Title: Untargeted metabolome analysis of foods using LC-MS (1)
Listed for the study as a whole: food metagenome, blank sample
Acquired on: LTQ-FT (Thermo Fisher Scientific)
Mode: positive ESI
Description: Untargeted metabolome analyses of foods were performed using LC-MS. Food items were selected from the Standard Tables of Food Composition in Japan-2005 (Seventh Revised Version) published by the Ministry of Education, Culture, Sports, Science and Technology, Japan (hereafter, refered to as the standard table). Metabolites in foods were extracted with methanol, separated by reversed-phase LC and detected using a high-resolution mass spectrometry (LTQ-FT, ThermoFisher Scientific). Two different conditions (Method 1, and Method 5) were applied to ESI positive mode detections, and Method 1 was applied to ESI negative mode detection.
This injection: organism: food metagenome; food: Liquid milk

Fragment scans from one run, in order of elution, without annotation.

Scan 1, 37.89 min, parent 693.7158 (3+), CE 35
Very strong, over 70%: 650.305
Medium, 10 to 30%: 1998.957 1997.481 1957.676 974.900 918.650 917.977 739.707 683.150 682.049 644.453 641.006 612.611
Weak, up to 10%: 1984.087

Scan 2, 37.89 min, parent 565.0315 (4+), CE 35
Very strong, over 70%: 740.185 493.918
Medium, 10 to 30%: 779.446 741.191 680.414
Weak, up to 10%: 1986.393 1977.397 1975.936 1933.915 789.826 780.442 691.197 681.388 526.798

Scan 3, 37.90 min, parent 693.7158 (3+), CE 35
Very strong, over 70%: 650.494
Medium, 10 to 30%: 1982.954 975.167 918.388 739.680 644.372 641.033 612.922
Weak, up to 10%: 919.273 861.391 683.679 683.053 682.338 645.213

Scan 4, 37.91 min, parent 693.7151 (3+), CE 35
Very strong, over 70%: 650.402
Medium, 10 to 30%: 1969.547 918.786 918.018 739.754 683.124 644.502 641.100 612.667
Weak, up to 10%: 974.921 796.701 682.245 635.427 607.009

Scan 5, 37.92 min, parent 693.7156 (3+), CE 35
Very strong, over 70%: 650.285
Strong, 30 to 70%: 918.282
Medium, 10 to 30%: 1946.410 1908.661 861.321 739.886 683.147 682.307 644.458 640.990 612.609
Weak, up to 10%: 975.376 974.704 796.693

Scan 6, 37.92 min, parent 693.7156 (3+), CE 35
Very strong, over 70%: 1998.909 650.768
Strong, 30 to 70%: 918.752 650.130 612.703
Medium, 10 to 30%: 1974.262 975.341 917.996 861.289 740.203 683.184 682.308 644.443 641.061

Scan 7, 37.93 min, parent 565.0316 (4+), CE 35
Very strong, over 70%: 740.152 493.913
Strong, 30 to 70%: 680.406
Medium, 10 to 30%: 1993.690 779.448 741.000 691.259 681.422
Weak, up to 10%: 1983.751 1963.826 741.689 526.833 487.972 461.117

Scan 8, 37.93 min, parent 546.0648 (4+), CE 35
Very strong, over 70%: 616.015
Strong, 30 to 70%: 1964.911 489.778
Medium, 10 to 30%: 1980.682 652.925 587.025 537.531 494.237 337.168
Weak, up to 10%: 1953.871 658.703 647.108 632.734 513.627

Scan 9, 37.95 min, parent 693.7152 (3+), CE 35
Very strong, over 70%: 650.418
Medium, 10 to 30%: 975.042 918.342 644.751 641.176 612.628
Weak, up to 10%: 1914.018 971.981 919.163 796.707 683.001 682.325 644.093 635.114

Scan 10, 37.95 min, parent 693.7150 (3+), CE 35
Very strong, over 70%: 650.280
Medium, 10 to 30%: 974.814 918.690 918.065 796.688 739.725 683.185 682.300 644.438 641.010 612.497
Weak, up to 10%: 861.184 635.316 606.817

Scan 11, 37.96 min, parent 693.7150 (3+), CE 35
Very strong, over 70%: 650.507
Medium, 10 to 30%: 975.026 918.383 683.070 644.773 612.762
Weak, up to 10%: 1989.708 919.110 861.427 740.182 739.519 682.139 641.441 640.800

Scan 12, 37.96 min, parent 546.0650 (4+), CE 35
Very strong, over 70%: 616.109
Strong, 30 to 70%: 652.975 537.534 489.814
Medium, 10 to 30%: 646.856 610.119 587.021 494.227
Weak, up to 10%: 1996.261 658.771 632.975 533.033 485.348 337.145

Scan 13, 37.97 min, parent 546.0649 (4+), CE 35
Very strong, over 70%: 615.990
Strong, 30 to 70%: 489.772
Medium, 10 to 30%: 1987.293 652.827 646.862 632.766 587.034 537.461 513.583 494.472
Weak, up to 10%: 610.051 509.155 485.505 337.196

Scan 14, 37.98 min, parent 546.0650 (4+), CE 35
Very strong, over 70%: 616.023
Strong, 30 to 70%: 489.826
Medium, 10 to 30%: 1944.149 1934.407 653.350 652.733 632.643 586.888 537.588 494.250 337.166
Weak, up to 10%: 1939.266 589.772 533.116

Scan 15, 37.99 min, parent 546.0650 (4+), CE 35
Very strong, over 70%: 616.008
Strong, 30 to 70%: 1937.023 652.850 646.836 586.999 537.427 489.831
Medium, 10 to 30%: 1945.165 1902.038 658.871 632.701 513.477 494.213
Weak, up to 10%: 1987.564

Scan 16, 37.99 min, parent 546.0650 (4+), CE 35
Very strong, over 70%: 616.119
Strong, 30 to 70%: 653.041 489.901
Medium, 10 to 30%: 1983.761 658.730 647.064 587.009 537.505 513.667 494.479 337.167
Weak, up to 10%: 1988.158 1963.880 538.400

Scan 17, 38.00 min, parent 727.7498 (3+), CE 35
Very strong, over 70%: 957.754 678.455
Strong, 30 to 70%: 1995.458 957.023 690.449
Medium, 10 to 30%: 1865.758 1004.479 923.342 893.236 815.712 758.610 684.383
Weak, up to 10%: 1966.513 1005.589

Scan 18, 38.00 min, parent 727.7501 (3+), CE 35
Very strong, over 70%: 1983.866
Strong, 30 to 70%: 957.843 957.143 678.409
Medium, 10 to 30%: 1955.430 1941.446 690.353
Weak, up to 10%: 1971.099 1963.876 1802.356 1004.629 893.784 892.905 684.452

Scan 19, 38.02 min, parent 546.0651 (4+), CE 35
Very strong, over 70%: 615.982
Strong, 30 to 70%: 1977.189 1963.758 652.898 537.515 489.789
Medium, 10 to 30%: 1996.140 1981.753 1939.246 1798.565 658.823 646.624 587.139 494.234

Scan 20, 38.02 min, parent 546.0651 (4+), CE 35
Very strong, over 70%: 616.148
Strong, 30 to 70%: 490.092
Medium, 10 to 30%: 658.774 652.967 587.060 537.585 494.523 337.283
Weak, up to 10%: 1904.882 647.035 632.784 617.184 610.260 485.671

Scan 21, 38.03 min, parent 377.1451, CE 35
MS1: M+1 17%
Very strong, over 70%: 243.039
Medium, 10 to 30%: 359.289

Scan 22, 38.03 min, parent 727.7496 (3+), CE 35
Very strong, over 70%: 957.373 690.399
Strong, 30 to 70%: 1985.874 1886.471 684.494 678.454
Medium, 10 to 30%: 1989.716 1004.638 958.175 893.811 767.533 758.921 653.121 589.679

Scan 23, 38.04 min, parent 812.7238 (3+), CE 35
Very strong, over 70%: 1024.236 780.522
Strong, 30 to 70%: 1943.833 1023.508 975.249
Medium, 10 to 30%: 1998.600 1073.192 1014.816 974.482 791.731 774.339 684.127
Weak, up to 10%: 733.688 391.353

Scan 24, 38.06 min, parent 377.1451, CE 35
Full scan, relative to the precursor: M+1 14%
Very strong, over 70%: 243.068
Medium, 10 to 30%: 359.273

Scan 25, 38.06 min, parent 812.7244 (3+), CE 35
Very strong, over 70%: 780.491
Strong, 30 to 70%: 1985.837 1024.343 1023.490 974.794 684.016
Medium, 10 to 30%: 1990.344 1939.984 1073.186 1070.559 792.136 733.568
Weak, up to 10%: 1092.831 635.078

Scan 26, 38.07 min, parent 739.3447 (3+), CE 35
Very strong, over 70%: 707.146
Strong, 30 to 70%: 910.827
Medium, 10 to 30%: 1995.152 1963.700 645.782
Weak, up to 10%: 1952.019 960.222 959.499 876.256 701.383 692.688 678.256 639.987 607.626

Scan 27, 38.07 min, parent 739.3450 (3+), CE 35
Very strong, over 70%: 707.010
Strong, 30 to 70%: 910.778
Medium, 10 to 30%: 1926.445 960.106 959.377 700.992 678.242 645.667
Weak, up to 10%: 1968.759 968.253 876.137 672.603 640.010 607.607

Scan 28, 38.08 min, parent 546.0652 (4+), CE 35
Very strong, over 70%: 616.148
Strong, 30 to 70%: 653.179 494.313 489.877
Medium, 10 to 30%: 658.741 632.668 586.995 538.682 537.415 337.189
Weak, up to 10%: 652.482 647.343 646.672 485.358

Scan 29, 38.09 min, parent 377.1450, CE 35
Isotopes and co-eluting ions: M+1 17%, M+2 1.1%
Very strong, over 70%: 243.089
Medium, 10 to 30%: 359.198

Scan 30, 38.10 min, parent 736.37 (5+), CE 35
Very strong, over 70%: 874.293 774.604
Strong, 30 to 70%: 710.948 516.796
Medium, 10 to 30%: 1066.329 1065.674 1030.161 953.155 846.005 817.260 687.314 633.128
Weak, up to 10%: 973.653 591.993

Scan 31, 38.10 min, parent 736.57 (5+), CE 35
Very strong, over 70%: 874.262 774.712
Strong, 30 to 70%: 711.076
Medium, 10 to 30%: 1976.929 1065.893 1030.327 953.190 846.090 817.355 687.369 633.089 592.136 516.819
Weak, up to 10%: 1963.706

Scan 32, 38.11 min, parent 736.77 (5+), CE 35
Very strong, over 70%: 874.516 774.693
Strong, 30 to 70%: 711.065 516.945
Medium, 10 to 30%: 1066.532 1065.853 1030.438 846.127 817.423 775.600 687.437 633.130
Weak, up to 10%: 873.859 847.427

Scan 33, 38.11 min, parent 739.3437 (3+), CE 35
Very strong, over 70%: 707.026
Strong, 30 to 70%: 910.888
Medium, 10 to 30%: 1993.044 678.440
Weak, up to 10%: 1996.024 1988.556 1948.993 960.176 959.437 876.093 701.195 645.649 639.914 607.662

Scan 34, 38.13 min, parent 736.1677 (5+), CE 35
Very strong, over 70%: 874.265
Strong, 30 to 70%: 1065.864 775.185 774.429 711.102 516.966
Medium, 10 to 30%: 1996.766 1982.641 1880.649 1030.246 846.140 817.389 687.358 633.170

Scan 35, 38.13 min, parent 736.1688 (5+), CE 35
Very strong, over 70%: 874.288 774.656
Strong, 30 to 70%: 1065.865 710.922
Medium, 10 to 30%: 1980.255 953.130 845.938 817.309 687.124 633.104 516.793
Weak, up to 10%: 1997.920 1974.378 687.903

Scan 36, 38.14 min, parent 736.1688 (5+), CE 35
Very strong, over 70%: 874.547 774.656
Strong, 30 to 70%: 846.128 711.024 516.966
Medium, 10 to 30%: 1991.094 1812.688 1066.625 1065.892 1030.432 953.296 775.485 687.262 633.068

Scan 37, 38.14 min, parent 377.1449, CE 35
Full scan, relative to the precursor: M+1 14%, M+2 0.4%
Very strong, over 70%: 243.050
Strong, 30 to 70%: 244.158
Medium, 10 to 30%: 360.190 359.242

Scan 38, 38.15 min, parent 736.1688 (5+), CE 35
Very strong, over 70%: 1999.831 874.171 774.569
Strong, 30 to 70%: 1065.757 710.807
Medium, 10 to 30%: 1986.014 1874.005 953.296 845.884 817.164 687.151 633.130 516.855
Weak, up to 10%: 1994.457

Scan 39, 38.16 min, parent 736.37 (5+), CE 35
Very strong, over 70%: 774.685
Strong, 30 to 70%: 874.294 710.982
Medium, 10 to 30%: 1985.267 1977.953 1065.763 953.310 845.971 817.210 687.316 632.937 516.896
Weak, up to 10%: 973.929 591.893

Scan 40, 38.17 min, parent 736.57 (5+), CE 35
Very strong, over 70%: 874.358 774.485 711.084
Strong, 30 to 70%: 1065.782 775.218 633.124 516.848
Medium, 10 to 30%: 1972.772 1066.691 1030.236 953.234 846.144 817.252 687.200

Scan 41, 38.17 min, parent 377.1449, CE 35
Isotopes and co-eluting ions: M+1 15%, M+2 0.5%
Very strong, over 70%: 243.055
Medium, 10 to 30%: 359.204 244.129
Weak, up to 10%: 360.220

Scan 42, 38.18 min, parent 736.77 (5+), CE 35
Very strong, over 70%: 874.379 774.720
Strong, 30 to 70%: 711.102 516.994
Medium, 10 to 30%: 1066.655 1065.818 846.188 817.406 775.541 687.386 633.116
Weak, up to 10%: 1966.066 953.185 591.853

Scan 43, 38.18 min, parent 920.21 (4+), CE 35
Very strong, over 70%: 1207.376 633.071
Strong, 30 to 70%: 1089.426
Medium, 10 to 30%: 1969.538 1942.359 1922.933 1865.573 1264.793 1208.195 1165.303 1115.512 1001.303 908.796 874.426

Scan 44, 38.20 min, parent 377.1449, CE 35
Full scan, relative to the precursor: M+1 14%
Very strong, over 70%: 243.085
Strong, 30 to 70%: 244.077
Medium, 10 to 30%: 360.244 359.208

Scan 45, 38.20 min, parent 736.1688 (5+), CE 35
Very strong, over 70%: 874.464 774.762 711.084
Strong, 30 to 70%: 1065.883 516.872
Medium, 10 to 30%: 1935.807 1886.100 1066.876 1030.392 953.313 817.875 775.772 687.443 633.655

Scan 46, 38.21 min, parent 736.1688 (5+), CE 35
Very strong, over 70%: 874.176 774.536
Strong, 30 to 70%: 1065.818 710.801 516.769
Medium, 10 to 30%: 1990.327 1030.205 952.974 687.184 633.145
Weak, up to 10%: 1931.819 1926.277 1923.614 817.255

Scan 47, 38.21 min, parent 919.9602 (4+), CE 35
Very strong, over 70%: 633.154
Strong, 30 to 70%: 1207.924 1207.174
Medium, 10 to 30%: 1909.005 1264.628 1165.601 1089.827 1089.035 1001.358 944.604 908.964 887.146 817.800 817.125

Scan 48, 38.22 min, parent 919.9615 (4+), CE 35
Very strong, over 70%: 1975.634
Strong, 30 to 70%: 1996.967 1089.298
Medium, 10 to 30%: 1997.694 1986.524 1984.283 1935.031 1912.640 1208.324 1207.403 1001.219 874.354 633.496 632.886

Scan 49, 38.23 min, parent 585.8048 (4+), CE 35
Very strong, over 70%: 636.090
Strong, 30 to 70%: 742.197 536.069
Medium, 10 to 30%: 1987.388 806.678 686.104 685.371 684.383 683.758 636.993 486.413 424.305
Weak, up to 10%: 863.424 743.102

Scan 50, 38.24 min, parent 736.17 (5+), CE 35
Very strong, over 70%: 874.140 774.606
Strong, 30 to 70%: 1942.197 1938.936 845.968 710.897
Medium, 10 to 30%: 1844.502 1065.925 1030.203 817.152 687.119 633.039 592.019 516.716

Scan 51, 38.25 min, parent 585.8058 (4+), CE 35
Very strong, over 70%: 742.140 636.586 635.962
Strong, 30 to 70%: 806.703 685.333 684.041 536.050
Medium, 10 to 30%: 686.076 651.073 486.534 429.977 424.436
Weak, up to 10%: 863.739 457.628

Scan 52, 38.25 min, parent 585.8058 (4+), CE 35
Very strong, over 70%: 1997.669 636.068
Strong, 30 to 70%: 741.901 685.584
Medium, 10 to 30%: 806.435 742.521 684.001 535.968 486.574
Weak, up to 10%: 1975.744 1883.714 807.084 457.508 430.030

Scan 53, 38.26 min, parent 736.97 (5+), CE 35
Very strong, over 70%: 874.558 774.685
Strong, 30 to 70%: 711.055 516.824
Medium, 10 to 30%: 1997.529 1066.304 1065.560 847.511 846.156 817.411 775.638 687.294 633.099
Weak, up to 10%: 710.381

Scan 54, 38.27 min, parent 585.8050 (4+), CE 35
Very strong, over 70%: 635.925
Strong, 30 to 70%: 742.133 685.639 636.587 536.121
Medium, 10 to 30%: 1974.258 806.688 683.998 651.086 486.552 429.773 424.513
Weak, up to 10%: 1994.520 743.034

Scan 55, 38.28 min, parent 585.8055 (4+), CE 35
Very strong, over 70%: 636.112
Strong, 30 to 70%: 742.068 685.625
Medium, 10 to 30%: 1999.208 1991.125 1989.219 1974.927 1971.333 1959.826 806.706 683.925 536.059 430.049
Weak, up to 10%: 424.617

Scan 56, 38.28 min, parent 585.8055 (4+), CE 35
Very strong, over 70%: 636.158
Strong, 30 to 70%: 742.131
Medium, 10 to 30%: 1982.205 806.648 743.015 685.607 683.999 636.934 536.039 486.560
Weak, up to 10%: 1998.422 1956.647 684.735 424.482

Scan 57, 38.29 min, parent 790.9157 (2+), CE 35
Very strong, over 70%: 1014.646 901.474 779.414
Strong, 30 to 70%: 1143.676 902.410 802.485 741.436 680.421
Medium, 10 to 30%: 1256.646 803.521 751.467 681.435 581.418 567.514

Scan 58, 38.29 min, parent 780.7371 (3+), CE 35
Very strong, over 70%: 975.751
Strong, 30 to 70%: 1976.846 976.701
Medium, 10 to 30%: 1999.263 1991.846 1968.926 1052.928 1025.280 967.022 731.911 636.229
Weak, up to 10%: 1906.697 1016.186 391.307

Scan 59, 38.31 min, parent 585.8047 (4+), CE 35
Very strong, over 70%: 742.125 636.548 635.895
Strong, 30 to 70%: 1998.504 806.617 685.639 684.174
Medium, 10 to 30%: 1983.201 1909.791 863.295 743.062 650.925 535.841 424.362

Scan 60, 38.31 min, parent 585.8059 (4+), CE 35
Very strong, over 70%: 636.095
Strong, 30 to 70%: 742.087 685.554
Medium, 10 to 30%: 1970.849 1897.248 863.192 683.955 536.108 424.438
Weak, up to 10%: 807.061 806.390 651.071 486.348 429.903

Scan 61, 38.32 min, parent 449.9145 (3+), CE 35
Very strong, over 70%: 590.658 426.531
Strong, 30 to 70%: 517.046 394.075
Medium, 10 to 30%: 639.137 625.232
Weak, up to 10%: 591.550 589.831 581.589 580.788 531.355 438.025 403.938

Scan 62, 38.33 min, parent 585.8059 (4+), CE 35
Very strong, over 70%: 636.171
Strong, 30 to 70%: 742.121 685.599
Medium, 10 to 30%: 806.757 743.153 684.028 536.035
Weak, up to 10%: 1987.292 1981.242 863.265 686.501 650.879 486.295 424.427

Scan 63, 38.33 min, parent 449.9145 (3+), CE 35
Very strong, over 70%: 426.618
Strong, 30 to 70%: 591.068 590.355 517.119 394.234
Medium, 10 to 30%: 639.144 625.193
Weak, up to 10%: 616.149 582.259 531.784 518.090 403.791 316.175 169.050

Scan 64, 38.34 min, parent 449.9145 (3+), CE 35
Very strong, over 70%: 590.586 426.502
Strong, 30 to 70%: 517.096
Medium, 10 to 30%: 639.124 625.173 394.118
Weak, up to 10%: 616.132 591.540 581.790 403.961

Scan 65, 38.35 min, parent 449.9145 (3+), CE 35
Very strong, over 70%: 426.595
Strong, 30 to 70%: 591.034 590.381 516.889
Medium, 10 to 30%: 639.087 517.519 394.331
Weak, up to 10%: 640.017 625.172 616.180 532.029 420.644 404.069 316.191

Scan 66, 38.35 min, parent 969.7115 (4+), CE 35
Very strong, over 70%: 1198.205
Weak, up to 10%: 1988.420 1974.058 1231.235 1165.499

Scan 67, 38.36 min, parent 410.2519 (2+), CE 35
Very strong, over 70%: 442.335 378.243
Strong, 30 to 70%: 702.433
Weak, up to 10%: 590.378 401.225 351.765

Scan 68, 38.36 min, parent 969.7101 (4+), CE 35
Very strong, over 70%: 1198.088
Weak, up to 10%: 1937.988 1231.168

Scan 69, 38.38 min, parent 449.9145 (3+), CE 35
Very strong, over 70%: 590.633 426.512
Strong, 30 to 70%: 517.088
Medium, 10 to 30%: 639.177 394.103
Weak, up to 10%: 625.174 616.077 591.556 589.609 531.704 403.940 168.973

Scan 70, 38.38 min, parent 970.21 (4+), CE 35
Very strong, over 70%: 1198.192
Weak, up to 10%: 1231.240 898.988

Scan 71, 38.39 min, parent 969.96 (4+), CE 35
Very strong, over 70%: 1198.094
Weak, up to 10%: 1997.916 1845.499 1231.275 1192.141 1165.538

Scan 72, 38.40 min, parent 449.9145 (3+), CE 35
Very strong, over 70%: 590.675 426.516
Strong, 30 to 70%: 517.084
Medium, 10 to 30%: 639.116 625.163 589.706 394.227 393.586
Weak, up to 10%: 616.040 591.599 532.084 518.006 403.963

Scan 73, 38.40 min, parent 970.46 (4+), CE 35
Very strong, over 70%: 1198.370
Weak, up to 10%: 1974.581 1231.302 1197.764 1192.254 923.818

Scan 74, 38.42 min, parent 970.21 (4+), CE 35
Very strong, over 70%: 1198.223
Weak, up to 10%: 1998.674 1976.670 1231.250 1192.416 923.726 899.057

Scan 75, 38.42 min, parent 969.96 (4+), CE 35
Very strong, over 70%: 1198.090
Medium, 10 to 30%: 1965.804 1953.662
Weak, up to 10%: 1998.126 1991.367 1987.192 1986.022 1983.635 1967.303 1960.906 1957.363 1947.843 1923.465 1860.214

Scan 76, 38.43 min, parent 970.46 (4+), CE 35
Very strong, over 70%: 1198.386
Weak, up to 10%: 1231.338 1197.783 1192.253 1165.647 899.001

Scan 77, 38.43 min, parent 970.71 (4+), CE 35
Very strong, over 70%: 1198.507
Weak, up to 10%: 1231.376

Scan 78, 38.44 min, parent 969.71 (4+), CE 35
Very strong, over 70%: 1197.927
Medium, 10 to 30%: 1877.760
Weak, up to 10%: 1999.745 1992.984 1986.241 1984.063 1958.217 1951.637 1916.657 1896.206 1230.927 1165.390 1083.785 898.845

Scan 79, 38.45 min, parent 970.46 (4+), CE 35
Very strong, over 70%: 1198.304
Weak, up to 10%: 923.737

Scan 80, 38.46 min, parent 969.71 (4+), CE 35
Very strong, over 70%: 1991.693 1197.930
Strong, 30 to 70%: 1999.116
Medium, 10 to 30%: 1995.656
Weak, up to 10%: 1973.995 1972.349 1962.445 1844.295 1192.055 1165.394 949.074 932.699 923.314

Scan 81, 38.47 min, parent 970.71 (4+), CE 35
Very strong, over 70%: 1198.553
Medium, 10 to 30%: 1197.918
Weak, up to 10%: 1983.086 1969.444 1231.483 1165.638 923.854 899.270

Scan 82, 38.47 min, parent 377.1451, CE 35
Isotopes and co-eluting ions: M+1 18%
Very strong, over 70%: 243.152
Medium, 10 to 30%: 359.200

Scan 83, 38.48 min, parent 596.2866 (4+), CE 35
Very strong, over 70%: 713.039
Medium, 10 to 30%: 689.342
Weak, up to 10%: 1992.334 1983.487 1978.685 1972.647 1969.384 1949.576 1844.735 651.568

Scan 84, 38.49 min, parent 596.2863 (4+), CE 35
Very strong, over 70%: 713.100
Medium, 10 to 30%: 1991.105 689.413
Weak, up to 10%: 1996.794 1989.266 1978.015 1955.697 1926.816 1882.469 1879.646 651.729 613.879 584.660

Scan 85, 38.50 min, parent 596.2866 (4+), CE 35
Very strong, over 70%: 712.994
Strong, 30 to 70%: 1960.416 1952.455
Medium, 10 to 30%: 1991.738 1946.273 689.283 651.579
Weak, up to 10%: 1997.239 1995.199 1983.569 1981.291 1978.817 1977.038 1892.409

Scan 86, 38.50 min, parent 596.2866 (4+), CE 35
Very strong, over 70%: 713.180
Medium, 10 to 30%: 1971.174 1931.448 689.421 651.804
Weak, up to 10%: 1995.939 1986.574 1960.692 1914.511 1826.797

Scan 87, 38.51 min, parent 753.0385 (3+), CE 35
Very strong, over 70%: 720.760
Strong, 30 to 70%: 1015.778 677.673
Medium, 10 to 30%: 1974.486 1966.662 1016.609 966.919 714.848 676.073 671.990
Weak, up to 10%: 1963.838 942.742 907.526 710.760

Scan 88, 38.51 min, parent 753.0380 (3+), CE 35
Very strong, over 70%: 720.711
Strong, 30 to 70%: 1015.792 677.553
Medium, 10 to 30%: 1999.715 1987.527 1958.888 1958.250 714.677 676.129 645.027
Weak, up to 10%: 1006.810 907.507 883.304 671.343

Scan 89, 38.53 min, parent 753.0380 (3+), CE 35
Very strong, over 70%: 720.725
Strong, 30 to 70%: 677.810
Medium, 10 to 30%: 1016.201 1015.516 966.743 714.756 676.074
Weak, up to 10%: 1968.550 1875.204 1006.859 907.559 674.597 644.960 626.974

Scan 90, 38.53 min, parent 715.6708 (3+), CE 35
Very strong, over 70%: 683.433
Strong, 30 to 70%: 1985.127
Medium, 10 to 30%: 684.493
Weak, up to 10%: 1993.928 1883.337 966.783 911.184 779.438 733.427 694.746 677.209 650.525 644.591 635.013

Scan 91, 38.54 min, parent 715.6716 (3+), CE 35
Very strong, over 70%: 683.260
Medium, 10 to 30%: 1991.408 1988.908 1974.828 1933.942 733.589 677.265
Weak, up to 10%: 1981.231 1980.348 1957.859 845.773 684.450 650.386 644.858
